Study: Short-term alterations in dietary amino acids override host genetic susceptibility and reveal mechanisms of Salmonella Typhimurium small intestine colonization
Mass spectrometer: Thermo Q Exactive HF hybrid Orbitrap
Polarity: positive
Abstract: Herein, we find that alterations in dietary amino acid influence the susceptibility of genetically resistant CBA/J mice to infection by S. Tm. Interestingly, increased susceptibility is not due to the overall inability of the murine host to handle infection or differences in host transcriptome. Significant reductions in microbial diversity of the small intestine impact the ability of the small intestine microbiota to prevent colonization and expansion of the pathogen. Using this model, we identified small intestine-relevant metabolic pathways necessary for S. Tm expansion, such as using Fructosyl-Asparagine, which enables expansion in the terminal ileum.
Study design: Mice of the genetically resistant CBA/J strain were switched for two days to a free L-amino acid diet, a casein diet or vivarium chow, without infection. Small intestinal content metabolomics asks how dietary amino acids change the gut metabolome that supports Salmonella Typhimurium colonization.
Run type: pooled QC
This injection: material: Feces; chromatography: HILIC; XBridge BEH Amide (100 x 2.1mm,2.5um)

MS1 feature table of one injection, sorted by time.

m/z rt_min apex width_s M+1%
130.549 9.54 6.9e5 5 -
475.288 9.54 6.0e5 7 -
638.214 9.54 4.1e5 8 -
204.087 9.54 4.0e5 5 -
85.029 9.55 2.3e6 6 6
487.166 9.55 9.0e5 5 21
1026.372 9.55 3.5e6 4 44
549.214 9.55 4.2e5 6 -
376.146 9.55 4.0e5 6 -
247.140 9.56 2.2e6 4 -
356.156 9.56 1.4e6 5 -
406.146 9.56 1.2e6 6 17
359.204 9.56 1.0e6 7 17
344.127 9.56 9.3e5 5 17
389.214 9.56 9.1e5 5 16
525.211 9.56 8.8e5 5 -
726.266 9.56 6.0e5 5 28
837.889 9.56 4.7e5 5 104
282.118 9.56 9.2e5 8 13
385.219 9.56 8.4e5 5 15
280.139 9.56 6.9e5 8 -
328.139 9.56 5.9e5 9 23
386.240 9.56 4.5e5 12 -
373.208 9.56 4.0e5 8 -
278.087 9.57 1.6e6 12 -
297.101 9.57 4.2e5 10 -
274.140 9.57 2.2e6 14 13
340.162 9.57 6.7e5 6 -
278.123 9.57 9.1e5 12 -
260.053 9.57 6.4e5 6 -
476.272 9.58 1.1e6 5 -
695.360 9.58 5.8e5 6 -
367.172 9.58 5.4e5 9 -
296.098 9.58 3.3e6 12 -
458.199 9.58 7.6e5 5 20
397.256 9.58 6.0e5 4 16
416.250 9.58 5.2e5 6 -
435.228 9.59 1.9e6 12 -
146.129 9.59 7.2e5 4 -
462.287 9.59 1.9e6 4 45
695.861 9.59 4.3e5 4 -
383.204 9.60 4.2e5 4 26
341.157 9.60 9.2e5 5 15
319.198 9.60 4.7e5 4 -
365.182 9.60 5.1e5 5 -
685.375 9.61 6.5e5 5 -
289.187 9.62 2.8e6 5 14
386.215 9.62 9.2e5 6 20
438.235 9.62 5.9e5 5 -
685.877 9.62 5.1e5 4 -
408.234 9.62 4.6e5 10 -
400.230 9.62 4.3e5 10 20
402.235 9.62 4.3e5 6 20
303.178 9.63 1.1e6 6 -
381.188 9.63 5.1e5 8 -
444.171 9.63 4.2e5 16 -
328.161 9.63 4.8e5 9 -
586.289 9.64 2.7e6 5 60
700.326 9.64 6.8e5 5 33
431.236 9.64 5.1e5 10 19
359.193 9.64 5.0e5 12 -
445.277 9.64 4.3e5 6 23
415.242 9.64 5.6e5 6 -
319.125 9.65 7.9e5 6 14
462.256 9.65 5.2e5 11 -
417.246 9.65 5.0e5 6 -
360.224 9.65 8.7e5 5 18
475.251 9.66 4.5e5 5 -
257.124 9.67 1.8e6 5 -
574.332 9.67 4.3e5 4 -
835.892 9.68 9.8e5 6 91
331.198 9.68 1.6e6 6 -
347.204 9.68 5.0e5 6 19
267.156 9.68 4.1e5 5 18
219.134 9.69 1.3e6 5 9
378.248 9.69 8.6e5 5 35
347.193 9.69 4.5e5 6 18
342.140 9.70 2.1e6 6 15
375.199 9.70 1.1e6 5 17
377.130 9.70 4.3e5 6 20
346.208 9.71 1.5e6 9 15
275.171 9.71 1.4e6 10 12
415.224 9.71 5.3e5 5 -
517.273 9.71 5.1e5 4 23
571.315 9.72 4.6e5 4 53
248.088 9.73 2.6e6 5 9
222.656 9.74 1.6e6 5 23
314.171 9.74 9.1e5 5 -
175.119 9.74 1.3e6 4 -
532.309 9.74 4.0e5 6 -
305.165 9.75 1.4e6 7 -
344.181 9.76 6.3e5 5 18
430.217 9.76 4.0e5 5 38
397.256 9.77 7.2e5 7 -
520.796 9.77 4.2e5 6 13
447.256 9.78 4.7e5 8 26
522.814 9.78 1.5e6 6 57
416.225 9.78 1.4e6 5 17
448.240 9.78 5.8e5 5 21
271.104 9.78 5.0e5 5 -
